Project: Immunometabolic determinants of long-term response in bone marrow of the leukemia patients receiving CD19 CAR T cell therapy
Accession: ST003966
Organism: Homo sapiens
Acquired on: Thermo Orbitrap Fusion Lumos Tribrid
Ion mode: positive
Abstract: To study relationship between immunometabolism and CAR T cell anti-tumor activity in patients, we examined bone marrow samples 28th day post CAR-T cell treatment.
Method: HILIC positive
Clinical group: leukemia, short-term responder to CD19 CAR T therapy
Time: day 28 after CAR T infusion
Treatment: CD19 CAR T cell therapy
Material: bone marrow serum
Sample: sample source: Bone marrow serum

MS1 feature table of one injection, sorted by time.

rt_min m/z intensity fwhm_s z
6.65 162.1237 3.0e5 7 -
6.65 118.0722 2.3e5 5 -
6.65 240.1207 2.1e5 3 -
6.65 220.1809 2.1e5 6 -
6.66 85.0284 3.2e5 3 -
6.67 301.1694 9.0e5 3 -
6.67 169.0668 6.6e5 5 -
6.67 281.0315 4.2e5 3 -
6.67 182.0748 2.6e5 4 -
6.68 199.1013 6.6e5 5 -
6.69 156.0421 1.6e6 5 -
6.69 263.1392 3.8e5 3 -
6.69 126.1025 3.7e5 3 -
6.69 216.0544 2.9e5 5 -
6.69 109.0759 1.9e5 3 -
6.70 287.0457 2.7e5 8 -
6.70 102.0549 2.2e5 13 -
6.70 74.0964 1.3e6 4 -
6.70 125.1073 7.0e5 5 -
6.70 89.0345 6.0e5 10 -
6.71 80.9478 2.9e5 8 -
6.71 162.9070 2.5e5 8 -
6.72 131.1179 1.1e6 3 -
6.72 260.1494 5.8e5 3 -
6.72 245.0371 2.4e5 9 -
6.72 265.1119 2.1e5 3 -
6.73 286.1075 1.9e6 3 1
6.73 381.1056 4.1e5 3 1
6.73 217.1047 3.6e5 12 -
6.73 240.1020 3.4e5 3 -
6.73 104.9923 2.8e5 11 -
6.73 407.1678 1.8e5 5 -
6.74 140.0019 1.3e6 12 -
6.74 118.1225 7.2e5 8 -
6.74 176.0659 4.6e5 5 -
6.74 122.0811 4.5e5 5 -
6.74 359.1244 3.0e5 3 -
6.74 112.0618 2.9e5 3 -
6.74 148.0968 2.2e5 6 -
6.74 241.1295 2.2e5 2 -
6.74 203.0814 2.2e5 7 -
6.74 152.0707 2.1e5 8 -
6.74 111.0165 2.0e5 3 -
6.74 318.0519 1.7e5 2 -
6.75 89.0345 1.1e6 6 -
6.75 223.1078 1.0e6 3 1
6.75 125.1073 8.9e5 6 -
6.75 181.0285 8.8e5 11 1
6.75 440.0069 7.6e5 3 -
6.75 278.1387 4.9e5 43 -
6.75 296.0703 4.6e5 6 -
6.75 145.0761 3.9e5 3 -
6.75 108.0477 3.3e5 2 -
6.75 75.0553 3.0e5 7 -
6.75 407.1388 2.5e5 5 -
6.75 472.1017 2.2e5 3 -
6.75 100.0869 2.0e5 9 -
6.75 102.0914 1.9e5 14 -
6.75 91.0502 1.7e5 7 -
6.75 301.0612 1.7e5 5 -
6.76 231.0840 1.1e6 4 1
6.76 228.0198 4.4e5 8 -
6.76 80.0495 3.3e5 5 -
6.76 291.2532 2.6e5 43 -
6.76 581.0572 2.6e5 5 -
6.76 225.2075 2.0e5 11 -
6.77 325.5905 5.1e5 3 -
6.77 500.1059 3.4e5 4 2
6.77 209.1019 3.0e5 3 -
6.77 200.0230 3.0e5 9 -
6.77 157.9746 2.8e5 9 -
6.77 118.0652 1.7e5 5 -
6.78 74.0964 1.2e6 5 -
6.78 293.0402 7.5e5 3 -
6.78 211.0284 7.0e5 3 -
6.78 178.2904 6.7e5 3 -
6.78 330.0454 6.6e5 4 -
6.78 88.0757 4.9e5 9 -
6.78 153.0230 4.8e5 3 -
6.78 244.0653 4.6e5 3 -
6.78 181.0179 4.5e5 3 -
6.78 485.1259 4.1e5 4 -
6.78 292.0324 3.2e5 3 -
6.78 182.0257 2.8e5 3 -
6.78 264.0374 2.8e5 3 -
6.78 97.0106 2.3e5 3 -
6.78 107.0604 2.2e5 3 -
6.78 308.2797 2.1e5 10 -
6.78 261.1310 1.8e5 10 -
6.79 167.0273 1.9e6 3 1
6.79 277.0212 1.8e6 3 -
6.79 277.0451 1.7e6 3 1
6.79 84.9112 1.6e6 2 -
6.79 125.0042 1.5e6 3 -
6.79 195.1227 1.4e6 45 1
6.79 308.0637 1.2e6 3 -
6.79 245.0492 7.9e5 3 -
6.79 126.0120 7.0e5 3 -
6.79 296.0635 6.9e5 3 -
6.79 98.0964 6.5e5 3 -
6.79 120.2822 5.7e5 3 -
6.79 241.0391 5.6e5 3 -
6.79 495.1109 5.2e5 3 -
6.79 276.0372 5.0e5 3 -
6.79 98.0713 4.9e5 8 -
6.79 120.2850 4.1e5 3 -
6.79 480.1245 3.6e5 3 -
6.79 122.0964 3.5e5 37 -
6.79 139.0324 3.5e5 3 -
6.79 346.0402 3.1e5 4 -
6.79 140.9991 2.9e5 3 -
6.79 139.9879 2.9e5 9 -
6.79 232.0654 2.8e5 3 -
6.79 156.0216 2.5e5 3 -
6.79 136.0618 2.2e5 4 -
6.79 497.1262 2.2e5 3 -
6.79 265.0214 2.0e5 3 -
6.79 260.0601 1.8e5 3 -
6.79 141.9833 1.7e5 6 -
6.80 241.0699 1.9e6 3 2
6.80 126.1365 8.3e5 9 -
6.80 363.1415 6.5e5 3 -
6.80 249.0265 4.3e5 3 -
6.80 385.1236 2.9e5 3 -
6.80 343.0167 2.8e5 3 -
6.80 112.0215 2.7e5 3 -
6.80 503.6150 2.6e5 3 -
6.80 194.1176 2.2e5 6 -
6.80 365.0246 2.2e5 2 -
6.80 126.0913 2.0e5 6 -
6.81 199.0012 1.2e6 9 -
6.81 200.9967 4.9e5 10 -
6.81 279.0934 3.7e5 11 -
6.81 158.0124 2.5e5 8 -
6.81 99.0553 2.0e5 10 -
6.82 130.0975 5.7e5 5 -
6.82 237.0871 2.2e5 3 -
6.84 531.9755 2.0e6 3 1
6.84 94.9296 1.2e6 6 -
6.84 471.9544 1.1e6 2 -
6.84 305.9910 5.7e5 2 -
6.84 312.9024 5.5e5 9 -
6.84 182.8883 5.4e5 2 -
6.84 189.0524 4.9e5 10 -
6.84 243.0014 3.6e5 6 -
6.84 116.8908 3.1e5 5 -
6.84 424.2825 3.1e5 10 -
6.84 241.9979 2.5e5 3 -
6.84 120.9663 2.0e5 2 -
6.85 403.9676 4.6e5 2 -
6.85 374.8270 2.2e5 6 -
6.86 114.8928 8.9e5 11 -
6.86 392.9065 6.7e5 7 -
6.86 610.8512 4.8e5 5 -
6.86 364.9029 2.7e5 4 -
6.86 192.9664 2.0e5 5 -
6.86 96.9274 1.7e5 6 -
6.87 504.8037 4.5e5 6 -
6.87 320.8772 3.1e5 4 -
6.88 434.8677 1.8e6 4 1
6.88 630.8223 1.0e6 4 1
6.88 318.8786 9.2e5 5 -
6.88 79.9897 4.5e5 5 -
6.88 83.2244 4.0e5 4 -
6.88 408.8248 3.2e5 5 -
6.88 312.8453 3.1e5 6 -
6.88 190.9119 2.6e5 7 -
6.88 514.8316 2.1e5 4 -
6.88 237.8915 2.0e5 7 -
6.89 532.8448 1.9e6 4 1
6.89 178.2875 1.2e6 2 -
6.89 140.9363 1.2e6 5 -
6.89 362.9048 8.6e5 6 -
6.89 273.1365 6.1e5 8 -
6.89 334.8685 5.2e5 3 -
6.89 83.2228 4.9e5 4 -
6.89 264.9279 4.1e5 5 -
6.89 506.8014 3.9e5 5 -
6.89 236.9012 3.9e5 4 -
6.89 728.7986 3.7e5 4 -
6.89 220.9018 3.4e5 5 -
6.89 168.9488 3.4e5 6 -
6.89 210.8727 2.8e5 7 -
6.89 164.9350 2.6e5 7 -
6.89 77.9263 1.7e5 4 -
6.90 308.8499 2.0e6 6 -
6.90 310.8474 1.2e6 6 -
6.90 406.8270 4.5e5 6 -
6.90 604.7786 2.7e5 4 -
6.90 612.8498 2.2e5 4 -
6.90 122.9245 2.1e5 6 -
6.90 292.8818 2.0e5 5 -
6.91 512.8740 1.1e6 6 -
6.91 514.8721 4.2e5 6 -
6.91 470.8059 3.6e5 6 -
6.91 192.9065 2.4e5 7 -
6.92 178.8735 9.7e5 8 -
6.92 290.8839 8.0e5 7 -
6.92 372.8293 6.9e5 7 -
6.92 330.7882 2.0e5 3 -
6.92 486.8375 1.7e5 5 -
6.92 224.0685 4.1e5 3 -
6.92 415.1224 1.8e5 3 -
6.92 314.8982 1.8e5 6 -
6.93 233.0789 1.0e6 10 -
6.93 186.1125 6.9e5 4 1
6.93 294.9296 6.4e5 5 -
6.93 329.2091 4.3e5 6 -
6.93 232.8110 4.0e5 10 -
6.93 277.1048 3.7e5 7 -
6.93 332.0896 3.4e5 4 -
6.93 316.0947 3.3e5 4 -
6.93 437.2066 2.5e5 8 -
6.93 373.2350 2.3e5 10 -
6.93 343.2243 2.2e5 10 -
6.93 398.9233 2.0e5 3 -
6.93 167.0894 1.9e5 21 -
6.93 261.0737 1.8e5 9 -
6.94 140.0018 8.3e5 3 1
6.94 300.9466 4.9e5 3 -
6.94 395.0271 3.7e5 3 -
6.94 120.9662 2.3e5 5 -
6.94 237.9878 1.9e5 3 -
6.94 139.9146 1.9e5 12 -
6.95 104.1069 3.8e5 6 -
6.95 251.1367 3.4e5 6 -
6.95 160.0369 2.8e5 2 -
6.95 202.9692 2.2e5 13 -
6.95 164.9463 2.1e5 10 -
6.96 125.1072 6.5e5 3 1
6.96 132.1018 6.1e5 3 -
6.96 323.9472 2.3e5 4 -
6.96 100.0869 2.0e5 6 -
6.97 225.9702 1.3e6 4 1
6.97 160.9012 5.1e5 11 -
6.97 399.2502 3.0e5 20 -
6.98 133.0317 1.4e6 3 1
6.98 209.9961 7.4e5 4 -
6.98 89.0345 6.1e5 9 -
6.98 104.0527 3.8e5 5 -
6.98 148.0426 1.8e5 4 -
6.99 118.1226 3.2e5 8 -
6.99 203.1865 3.2e5 5 -
7.00 194.8548 3.2e5 11 -
7.01 140.0018 1.2e6 5 -
7.01 112.0617 1.9e5 8 -
7.02 85.0885 1.8e6 5 1
7.02 82.0651 8.4e5 5 -
7.02 126.1364 5.9e5 7 -
7.02 150.0773 5.5e5 4 -
7.02 132.1017 5.3e5 15 -
7.02 357.0710 4.8e5 7 -
7.02 593.3559 3.5e5 4 1
7.02 146.0811 2.8e5 6 -
7.02 204.1728 2.2e5 5 -
7.03 195.0530 1.1e6 6 1
7.03 319.1151 1.1e6 6 1
7.03 198.0695 6.8e5 5 1
7.03 286.1285 3.6e5 4 -
7.03 258.1813 2.7e5 5 -
7.03 125.0820 2.0e5 6 -
7.04 179.0791 9.4e5 4 -
7.04 104.9922 2.9e5 6 -
7.04 99.0552 2.7e5 4 -
7.04 215.0960 2.4e5 5 -
7.05 88.0756 3.7e5 18 -
7.06 124.0868 4.6e5 9 -
7.06 80.1308 4.3e5 10 -
7.07 116.0816 7.7e5 3 -
7.07 86.0963 7.3e5 14 -
7.07 230.1246 1.9e5 3 -
7.08 85.0282 1.9e6 2 -
7.08 199.0011 1.3e6 18 -
7.08 99.0551 6.1e5 8 -
7.09 118.1224 4.2e5 11 -
7.09 158.1536 2.0e5 13 -
7.10 183.0051 4.3e5 5 -
7.10 130.1588 3.5e5 20 -
7.10 139.9877 3.0e5 19 -
7.10 116.0706 2.8e5 63 -
7.10 178.2898 2.2e5 5 -
7.10 178.8806 1.8e5 12 -
7.10 308.2793 1.7e5 17 -
7.11 200.9966 6.6e5 17 -
7.11 104.9920 4.5e5 9 -
7.11 160.0964 3.9e5 6 -
7.11 144.9272 2.3e5 10 -
7.11 186.9950 1.7e5 3 -
7.12 205.1201 1.7e6 5 -
7.12 144.1015 9.9e5 4 1
7.12 167.0310 8.7e5 3 -
7.12 512.1362 2.2e5 5 -
7.12 180.9782 2.2e5 13 -
7.12 308.1075 2.1e5 4 -
7.12 377.1660 2.1e5 19 -
7.12 223.1689 2.0e5 3 -
7.13 74.0962 1.2e6 3 -
7.13 145.0491 5.3e5 5 -
7.13 178.2872 2.8e5 3 -
7.13 205.1139 2.6e5 4 -
7.13 265.1769 2.4e5 19 -
7.13 291.2528 2.0e5 20 -
7.13 207.2914 1.9e5 5 -
7.13 100.1119 1.8e5 12 -
7.14 202.2166 2.2e5 13 -
7.15 96.9216 3.1e5 15 -
7.15 139.1228 2.8e5 13 -
7.16 83.0602 8.5e5 16 -
7.16 151.0963 5.2e5 24 -
7.17 122.0809 9.3e5 4 -
7.17 124.0867 5.6e5 9 -
7.17 532.2505 4.6e5 15 1
7.17 554.9041 3.5e5 13 -
7.17 252.0194 3.4e5 18 -
7.17 157.9744 3.4e5 18 -
7.17 97.0759 2.8e5 17 -
7.17 149.0959 2.0e5 14 -
7.17 106.0861 1.6e6 3 -
7.17 125.1071 9.1e5 13 -
7.17 241.1544 8.7e5 13 -
7.17 217.1042 5.8e5 9 -
7.17 225.2071 5.7e5 11 -
7.17 168.1128 4.9e5 5 -
7.17 247.1663 4.1e5 18 -
7.17 72.0806 3.1e5 2 -
7.17 205.9820 3.0e5 9 -
7.17 96.0555 1.8e5 5 -
7.17 111.0551 1.7e5 15 -
7.18 188.1280 2.1e6 4 1
7.18 537.8779 4.6e5 12 1
7.18 379.0631 3.8e5 7 1
7.18 215.1387 3.5e5 12 -
7.18 194.1173 3.1e5 10 -
7.18 243.0949 2.3e5 6 -
7.18 233.0631 2.3e5 6 -
7.18 571.9311 1.7e5 5 -
7.19 174.1236 7.6e5 5 -
7.19 91.0501 6.2e5 5 -
7.19 278.1384 3.1e5 20 1
7.20 81.1341 6.0e5 2 -
7.20 112.0868 5.5e5 4 -
7.20 125.1298 4.8e5 2 -
7.20 74.0236 4.4e5 5 -
7.20 190.0084 4.0e5 8 -
7.20 95.0603 3.6e5 5 -
7.20 228.0196 3.0e5 12 -
7.20 210.9927 2.1e5 15 -
7.20 190.1072 1.8e5 4 -
7.20 218.0424 1.7e5 6 -
7.21 140.0017 1.5e6 13 -
7.21 181.0283 8.8e5 19 -
7.21 130.0861 5.1e5 5 -
7.21 200.0230 3.7e5 19 -
7.21 192.0606 2.5e5 5 -
7.21 187.0577 2.0e5 4 -
7.21 294.1334 2.0e5 16 -
7.22 275.0889 1.4e6 5 1
7.22 186.1124 6.5e5 4 -
7.22 242.0773 5.4e5 4 -
7.22 279.0385 5.0e5 6 -
7.22 162.0760 2.2e5 5 -
7.22 244.0726 2.1e5 3 -
7.22 313.0449 2.1e5 3 -
7.22 158.0122 2.0e5 19 -
7.22 220.1179 1.9e5 3 -
7.22 234.0270 1.7e5 4 -
7.22 228.1957 1.7e5 15 -
7.23 363.0895 1.5e6 5 1
7.23 297.0710 1.3e6 3 1
7.23 79.1247 1.1e6 3 -
7.23 319.0529 5.8e5 4 -
7.23 76.0756 3.1e5 2 -
7.23 162.9068 3.0e5 9 -
7.23 295.0957 2.4e5 4 -
7.23 307.1853 2.3e5 3 -
7.23 115.0614 1.7e5 3 -
7.24 125.1303 2.0e6 3 -
7.24 205.0679 7.7e5 8 -
7.24 196.0230 5.8e5 2 -
7.24 80.9478 4.4e5 10 -
7.24 329.1673 2.8e5 3 -
7.24 244.0793 2.6e5 3 -
7.24 360.1122 2.2e5 2 -
7.24 382.1317 1.7e5 2 -
7.25 127.1334 3.7e5 4 -
7.25 187.1440 3.6e5 2 -
7.25 81.1279 2.7e5 3 -
7.25 83.0682 2.6e5 3 -
7.25 255.0975 2.0e5 3 -
7.26 182.0813 8.5e5 2 -
7.26 140.0682 4.4e5 2 -
7.27 133.9825 4.1e5 3 -
7.28 158.0672 2.0e6 5 -
7.28 333.1002 1.9e6 2 -
7.28 572.0648 1.5e6 2 -
7.28 389.1488 1.4e6 2 -
7.28 226.0451 1.4e6 3 -
7.28 284.9725 1.0e6 2 -
7.28 292.9599 9.9e5 4 -
7.28 128.9535 8.0e5 4 -
